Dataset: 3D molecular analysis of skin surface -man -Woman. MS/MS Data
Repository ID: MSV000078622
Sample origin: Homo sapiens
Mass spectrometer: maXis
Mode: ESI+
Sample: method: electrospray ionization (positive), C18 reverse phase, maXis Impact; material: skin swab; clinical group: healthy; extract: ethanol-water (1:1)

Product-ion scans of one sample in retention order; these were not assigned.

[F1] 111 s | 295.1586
# Mass	Abundance
160.135	100
257.249	95
239.226	59
293.241	53
130.049	49
136.070	41
104.058	40
114.055	38
101.931	36
219.202	35
127.145	34
249.093	34
103.076	32
186.089	32

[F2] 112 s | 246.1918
# Mass	Abundance
110.026	100
229.213	98
107.053	90
143.965	84
156.073	84
135.908	82
227.199	76
187.097	69
201.116	65
116.068	63
229.126	59
156.927	53
177.172	49
177.061	24

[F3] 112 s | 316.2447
# Mass	Abundance
216.124	100
275.165	95
228.022	93
242.956	89
96.069	86
201.130	86
257.076	86
195.088	84
276.063	80
279.230	77
102.092	73
169.105	73
226.998	73
279.925	73

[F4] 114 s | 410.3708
# Mass	Abundance
218.171	100
270.144	94
276.206	90
213.047	82
286.944	82
168.868	75
218.108	75
187.144	73
142.947	67
370.213	67
393.132	61
385.066	57
270.049	49
323.222	49

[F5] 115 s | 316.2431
# Mass	Abundance
216.125	100
134.086	39
245.877	36
260.151	36
115.033	34
159.061	34
102.092	33
272.090	32
146.078	31
314.195	30
259.026	29
224.937	28
295.190	26
314.153	26

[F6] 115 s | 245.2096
# Mass	Abundance
210.115	100
215.149	88
189.133	82
228.010	72
215.003	71
148.118	68
227.094	68
170.979	65
165.090	62
121.097	57
169.095	57
228.064	52
210.178	22
240.191	17

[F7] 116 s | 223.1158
# Mass	Abundance
163.969	100
207.060	92
194.147	86
207.140	84
148.096	81
182.956	71
210.048	71
130.061	68
219.014	68
123.039	65
125.892	62
159.968	60
125.065	56
200.972	51

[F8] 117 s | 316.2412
# Mass	Abundance
216.121	100
223.094	83
289.965	68
176.090	55
102.090	53
128.116	52
121.852	51
135.120	51
181.055	50
123.109	45
115.043	43
227.169	41
289.728	41
258.078	40

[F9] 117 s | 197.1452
# Mass	Abundance
123.048	100
195.069	72
158.995	65
141.985	61
149.961	61
141.956	55
195.099	52
154.017	41
181.977	29

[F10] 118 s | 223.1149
# Mass	Abundance
141.958	100
182.973	97
165.092	90
221.083	68
181.924	65
183.029	65
179.183	62
140.983	61
207.148	61
164.924	59
195.044	59
164.962	57
177.007	57
138.087	56

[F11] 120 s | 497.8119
# Mass	Abundance
185.080	100
213.009	66
486.748	64
187.108	57
179.124	52
143.080	51
317.080	51
407.099	51
149.813	50
195.108	49
306.075	49
347.121	49
191.029	47
184.069	44

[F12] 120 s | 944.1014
# Mass	Abundance
119.056	100
239.072	82
291.088	82
590.243	79
212.087	77
692.224	69
785.194	69
679.186	68
275.046	66
458.122	66
430.042	63
162.142	61
797.987	48
882.111	48

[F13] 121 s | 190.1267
# Mass	Abundance
144.100	100
167.976	32
150.066	31
149.012	28
97.031	23
112.119	21
170.056	21
173.172	21
135.041	19
145.043	12
149.961	8

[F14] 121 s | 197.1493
# Mass	Abundance
195.087	100
163.005	41
129.111	40
137.063	39
181.088	39
135.099	38
179.084	33
181.130	32
136.923	31
153.062	31
177.000	31
91.002	30
138.065	30
141.137	30

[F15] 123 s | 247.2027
# Mass	Abundance
171.122	100
211.027	94
203.036	92
160.132	90
245.185	87
105.043	85
187.094	81
245.100	79
208.066	77
195.094	73
245.147	73
211.059	71
130.106	67
167.095	67

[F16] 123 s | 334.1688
# Mass	Abundance
167.067	100
317.115	65
277.019	62
271.057	61
303.113	58
242.958	57
275.095	57
120.079	52
194.069	52
324.178	52
189.068	51
227.079	51
332.141	51
233.110	49

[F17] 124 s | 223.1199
# Mass	Abundance
202.062	100
167.047	66
207.028	62
174.040	54
140.995	51
179.111	51
185.034	51
135.118	47
98.973	45
169.950	45
179.996	43
199.103	42
221.169	41
194.078	36

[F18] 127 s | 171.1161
# Mass	Abundance
125.058	100
152.974	65
113.023	56
153.124	55
169.047	52
131.999	51
136.021	49
96.040	47
154.044	47
147.097	45
155.105	42
112.081	40
130.004	32
141.052	21

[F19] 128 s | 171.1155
# Mass	Abundance
127.042	100
153.023	97
144.082	83
125.058	71
169.118	71
141.057	70
155.103	70
94.030	63
112.014	63
169.137	62
154.032	59
95.058	57
169.093	56
97.072	54

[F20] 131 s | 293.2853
# Mass	Abundance
160.132	100
184.891	44
160.094	43
185.086	43
273.213	42
135.910	41
269.138	40
138.090	39
199.963	39
209.078	39
139.083	38
113.035	37
191.996	36
119.833	35

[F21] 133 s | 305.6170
# Mass	Abundance
137.059	100
214.047	64
246.880	57
259.055	52
138.061	51
267.046	50
268.070	45
303.193	44
287.163	42
114.008	41
115.037	40
273.026	40
184.075	39
193.040	38

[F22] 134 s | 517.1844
# Mass	Abundance
514.087	100
264.124	99
156.026	96
185.075	91
335.001	87
370.155	82
179.111	78
196.129	76
513.740	76
194.117	75
418.097	75
315.314	72
334.164	72
352.391	72

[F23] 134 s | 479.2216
# Mass	Abundance
281.102	100
209.079	91
227.095	76
178.066	43
167.073	42
185.079	41
180.996	40
443.190	39
155.031	39
181.085	39
387.087	36
205.049	36
469.919	36
111.908	35

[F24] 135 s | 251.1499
# Mass	Abundance
216.058	100
205.054	80
159.993	75
164.102	75
149.146	74
249.142	72
234.150	71
192.984	69
236.183	69
159.113	57
195.102	54
205.077	26

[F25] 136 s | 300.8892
# Mass	Abundance
258.248	100
257.253	69
268.069	62
239.240	50
255.076	47
171.111	47
259.067	47
112.026	43
299.224	42
110.976	41
251.074	41
180.047	41
281.098	41
285.274	38

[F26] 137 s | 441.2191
# Mass	Abundance
439.194	100
304.070	88
420.889	79
439.223	78
425.203	72
398.099	70
395.162	66
308.143	64
379.067	64
401.282	63
438.249	61
185.075	60
188.893	60
216.137	60

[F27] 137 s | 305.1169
# Mass	Abundance
303.122	100
173.021	58
268.200	55
185.075	52
268.075	51
289.153	51
259.060	50
223.049	50
300.096	49
205.101	48
98.979	46
206.099	46
191.079	43
191.139	43

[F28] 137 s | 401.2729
# Mass	Abundance
399.156	100
135.055	79
380.681	79
167.072	75
257.073	73
230.163	69
396.711	69
133.090	65
187.054	65
220.022	63
341.163	63
387.169	61
156.106	60
343.180	60

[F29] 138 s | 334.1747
# Mass	Abundance
137.061	100
225.098	64
205.086	52
164.990	41
267.046	40
263.005	38
259.064	37
179.023	36
239.198	36
130.997	35
283.241	35
94.891	35
197.064	35
97.880	34

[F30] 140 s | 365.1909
# Mass	Abundance
275.016	100
193.053	94
303.106	94
175.115	93
187.860	93
303.072	91
328.196	87
80.956	83
320.096	81
314.703	76
331.000	76
346.139	76
142.070	74
277.063	74

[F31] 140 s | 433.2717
# Mass	Abundance
284.129	100
231.170	36
175.074	32
257.130	30
396.707	28
379.188	27
229.979	26
358.144	25
225.063	24
431.479	23
431.732	23
285.123	22
324.053	22
110.072	21

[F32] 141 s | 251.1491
# Mass	Abundance
185.045	100
98.991	86
231.064	86
192.071	85
242.153	78
193.051	76
242.212	75
161.027	73
187.967	73
209.078	71
147.006	68
249.177	59
194.059	54
232.139	54

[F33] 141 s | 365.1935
# Mass	Abundance
363.167	100
361.890	95
292.979	86
318.016	83
363.315	83
139.111	81
171.101	81
305.011	81
335.198	81
220.152	78
261.160	78
233.162	75
327.040	71
178.087	70

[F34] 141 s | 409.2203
# Mass	Abundance
229.120	100
402.247	89
288.024	81
300.693	81
391.288	72
223.109	69
278.160	69
317.963	68
257.169	64
362.068	64
155.063	60
271.064	60
368.227	59
285.036	57

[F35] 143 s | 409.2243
# Mass	Abundance
337.991	100
363.087	96
357.219	88
360.166	87
321.247	82
250.107	76
313.991	76
251.078	75
207.180	73
407.201	73
217.130	72
147.049	70
111.093	69
256.942	69

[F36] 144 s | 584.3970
# Mass	Abundance
343.193	100
579.957	37
243.915	33
183.101	31
198.811	31
581.779	29
194.100	28
102.064	27
208.126	26
315.074	25
367.366	25
301.812	24
361.065	24
123.050	24

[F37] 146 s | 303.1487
# Mass	Abundance
153.021	100
129.102	98
243.134	90
110.973	87
232.030	87
243.095	85
259.099	85
286.287	85
185.127	81
191.024	81
301.204	81
215.021	79
239.232	79
295.159	79

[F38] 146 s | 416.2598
# Mass	Abundance
407.713	100
172.071	98
386.680	95
185.091	89
322.178	89
369.252	89
237.144	88
329.752	88
118.081	86
205.092	86
93.882	84
140.045	84
380.161	84
407.207	84

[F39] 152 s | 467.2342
# Mass	Abundance
123.041	100
384.164	77
456.204	69
305.192	66
321.122	64
451.160	64
339.067	62
430.228	62
183.066	61
239.119	61
254.184	61
422.479	61
281.142	60
269.170	58

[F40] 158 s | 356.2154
# Mass	Abundance
220.956	100
313.184	100
248.013	98
141.057	92
211.071	91
277.089	87
174.991	85
182.114	85
213.073	85
215.135	85
293.125	83
133.977	81
322.854	81
198.088	79

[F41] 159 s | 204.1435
# Mass	Abundance
158.116	100
145.053	15
146.068	14
202.121	13
117.071	12
160.051	12
120.081	11
159.066	11
186.117	11
157.928	11
159.121	11
202.178	11
199.066	11
144.105	10

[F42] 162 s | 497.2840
# Mass	Abundance
137.063	100
495.471	72
482.250	71
343.158	62
424.223	61
124.041	60
200.921	60
220.084	60
212.084	58
271.095	58
413.298	57
189.175	56
451.663	56
462.683	56

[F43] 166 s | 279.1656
# Mass	Abundance
211.070	100
223.174	74
105.069	72
141.076	67
173.127	67
208.259	67
218.116	65
188.051	63
263.121	63
120.082	62
259.106	59
231.079	58
250.117	58
165.131	56

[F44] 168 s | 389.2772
# Mass	Abundance
230.114	100
155.872	41
219.093	39
251.128	38
351.189	36
261.054	36
372.671	36
191.150	34
387.189	31
371.232	30
202.116	30
268.130	30
335.982	30
372.227	29

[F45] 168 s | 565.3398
# Mass	Abundance
503.297	100
563.146	97
115.088	63
488.863	61
439.528	60
323.165	57
548.312	55
418.671	52
100.044	51
563.065	51
536.798	50
98.008	49
290.172	49
110.066	48

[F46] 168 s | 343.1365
# Mass	Abundance
181.047	100
110.030	43
187.057	43
332.667	43
185.167	42
239.100	41
285.073	41
305.143	41
305.095	40
181.071	39
251.122	39
270.969	39
139.180	39
231.176	38

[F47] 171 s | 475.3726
# Mass	Abundance
357.094	100
473.675	99
174.954	95
473.173	85
472.027	84
473.264	78
321.992	75
415.278	72
143.116	70
459.077	70
234.108	68
96.921	67
394.929	66
279.117	64

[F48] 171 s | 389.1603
# Mass	Abundance
211.091	100
276.179	80
219.090	74
320.092	68
175.075	63
192.142	63
209.052	63
161.090	62
265.049	59
100.000	58
222.040	57
301.052	55
131.050	54
218.131	54

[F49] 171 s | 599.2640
# Mass	Abundance
329.138	100
201.980	97
557.327	97
413.682	90
325.146	86
507.880	84
399.156	83
482.276	83
178.052	81
108.041	79
235.107	79
282.147	79
436.196	79
129.098	78

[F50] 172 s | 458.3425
# Mass	Abundance
327.205	100
181.051	57
245.180	40
158.830	37
187.127	37
296.145	36
426.053	36
395.744	34
399.076	34
441.164	34
440.145	33
451.929	33
281.208	31
343.291	30

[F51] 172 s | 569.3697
# Mass	Abundance
561.219	100
168.074	97
541.613	97
549.340	88
160.159	79
249.111	79
197.081	77
192.172	76
566.392	76
300.092	74
125.089	71
223.105	71
227.172	71
554.086	71

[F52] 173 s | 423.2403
# Mass	Abundance
387.174	100
383.665	83
227.088	77
381.275	65
226.116	61
342.108	61
165.085	60
184.042	60
256.164	57
167.075	55
221.098	55
287.757	54
210.014	51
246.086	51

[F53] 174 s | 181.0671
# Mass	Abundance
153.054	100
142.025	90
163.119	87
133.986	83
151.065	81
141.960	79
152.905	79
110.035	77
139.957	69
123.002	65
95.048	63
164.010	63
161.065	60
87.070	44

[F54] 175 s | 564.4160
# Mass	Abundance
547.330	100
548.335	18
177.108	12
133.086	11
265.167	10
221.138	10
549.333	8
498.485	8
309.188	7
397.243	7
459.279	7
503.313	6
554.620	6
561.502	6

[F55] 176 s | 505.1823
# Mass	Abundance
443.178	100
426.049	64
503.290	64
426.755	62
296.152	52
281.078	51
159.096	50
341.152	49
470.769	49
243.018	48
447.048	48
133.098	46
243.055	46
409.073	45

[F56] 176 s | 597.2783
# Mass	Abundance
249.115	100
181.047	91
417.150	82
435.166	76
263.080	62
233.077	59
253.987	52
109.064	51
178.018	45
353.209	45
309.140	42
594.524	41
302.185	40
365.179	40

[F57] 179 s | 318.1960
# Mass	Abundance
166.088	100
232.127	100
315.663	92
210.109	87
262.063	87
144.074	84
281.148	84
186.135	82
193.114	82
210.181	81
226.058	81
275.122	81
268.987	79
308.154	77

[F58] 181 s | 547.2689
# Mass	Abundance
544.215	100
545.231	76
524.258	72
453.047	67
165.088	59
217.083	56
267.157	56
209.055	55
277.195	55
514.187	55
421.077	54
463.197	54
159.001	53
200.980	53

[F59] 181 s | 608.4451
# Mass	Abundance
591.350	100
592.351	50
133.087	46
359.030	35
228.106	30
397.266	30
223.099	30
249.111	30
587.168	29
235.996	29
284.200	28
177.118	28
147.980	27
187.100	27

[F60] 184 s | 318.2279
# Mass	Abundance
133.084	100
177.112	58
199.123	58
167.032	53
221.135	50
243.151	48
262.077	42
155.099	42
175.095	40
242.029	38
298.103	37
296.193	36
181.053	35
135.972	34
